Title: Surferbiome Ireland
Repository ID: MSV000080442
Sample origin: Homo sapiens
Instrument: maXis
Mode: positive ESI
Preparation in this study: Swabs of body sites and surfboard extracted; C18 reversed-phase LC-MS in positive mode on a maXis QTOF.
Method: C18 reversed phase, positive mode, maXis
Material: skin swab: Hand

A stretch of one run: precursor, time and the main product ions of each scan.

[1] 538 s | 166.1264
# Mass	abundance
103.071	7
107.079	15
111.103	7
118.137	7
120.107	8
121.107	7
122.921	7
123.119	7
124.108	52
125.109	9
148.114	7
151.139	7
156.159	8
166.127	100

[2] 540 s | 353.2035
# Mass	abundance
151.148	27
152.153	24
173.157	29
190.168	21
213.963	36
230.221	36
273.206	22
313.268	28
314.758	22
334.326	26
351.245	57
351.302	42
351.339	100
353.202	73

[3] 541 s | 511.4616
# Mass	abundance
142.990	100
143.986	7
144.984	14
161.007	15
166.152	7
174.993	6
205.187	8
233.259	7
240.274	8
331.373	8
365.264	15
472.524	7
506.026	7
511.460	42

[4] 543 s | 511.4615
# Mass	abundance
95.118	8
133.145	8
142.989	100
143.016	9
161.004	12
179.101	7
226.202	8
337.222	12
365.269	8
381.400	9
429.470	13
493.580	9
509.612	9
511.459	16

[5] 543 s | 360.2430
# Mass	abundance
105.052	21
106.055	6
106.941	3
121.126	4
152.953	4
163.104	100
163.135	4
163.179	3
164.109	12
191.241	3
221.152	3
249.228	3
340.269	3
342.259	3

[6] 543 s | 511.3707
# Mass	abundance
80.965	9
89.074	8
97.118	10
113.079	9
142.964	100
142.991	8
165.120	9
166.128	8
175.143	8
203.207	15
337.192	8
493.488	14
495.488	8
511.377	16

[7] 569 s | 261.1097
# Mass	abundance
78.081	7
97.105	5
146.068	6
151.108	4
178.953	1
187.098	6
200.099	6
207.146	11
209.161	9
217.103	8
225.147	6
228.174	8
245.165	4
261.110	100

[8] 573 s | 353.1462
# Mass	abundance
124.102	28
153.135	34
208.178	32
211.083	31
216.965	28
259.220	31
267.170	29
304.206	30
313.235	29
345.842	28
351.243	50
351.282	100
351.332	51
353.143	56

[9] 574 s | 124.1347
# Mass	abundance
87.957	3
105.048	2
107.101	2
107.846	4
124.135	100

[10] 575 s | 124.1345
# Mass	abundance
77.925	2
88.899	2
96.105	1
106.100	3
107.102	2
112.877	2
115.089	2
117.141	2
124.135	100

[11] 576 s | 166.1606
# Mass	abundance
80.982	7
95.967	2
100.100	3
108.067	2
108.100	5
120.131	6
121.125	3
123.138	4
124.135	34
125.117	10
125.135	16
125.969	3
148.144	6
166.162	100

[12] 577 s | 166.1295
# Mass	abundance
84.058	7
86.054	7
107.081	10
109.021	6
120.106	6
123.130	8
124.003	10
124.110	67
125.095	23
125.117	7
148.115	10
149.059	8
151.045	12
166.129	100

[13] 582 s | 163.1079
# Mass	abundance
104.063	13
105.051	62
106.057	16
106.082	4
122.111	26
123.104	17
128.004	12
143.985	12
150.996	15
163.107	100

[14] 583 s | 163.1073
# Mass	abundance
86.996	32
105.054	93
147.119	24
148.100	28
163.107	100

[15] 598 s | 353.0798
# Mass	abundance
90.976	11
124.085	10
165.109	11
171.122	13
188.120	11
190.107	12
220.939	11
226.985	14
230.142	17
234.101	14
257.088	12
293.172	15
317.068	13
353.079	100

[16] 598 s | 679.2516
# Mass	abundance
90.977	3
137.109	6
211.098	3
283.254	3
316.969	3
337.106	57
338.108	11
339.137	3
365.137	100
365.199	3
366.141	42
366.198	3
367.143	3
451.233	3

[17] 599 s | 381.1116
# Mass	abundance
182.052	12
205.193	13
207.036	15
236.909	13
245.160	13
306.873	14
310.774	12
314.937	13
331.211	14
340.812	13
342.730	13
349.189	13
360.947	16
381.112	100
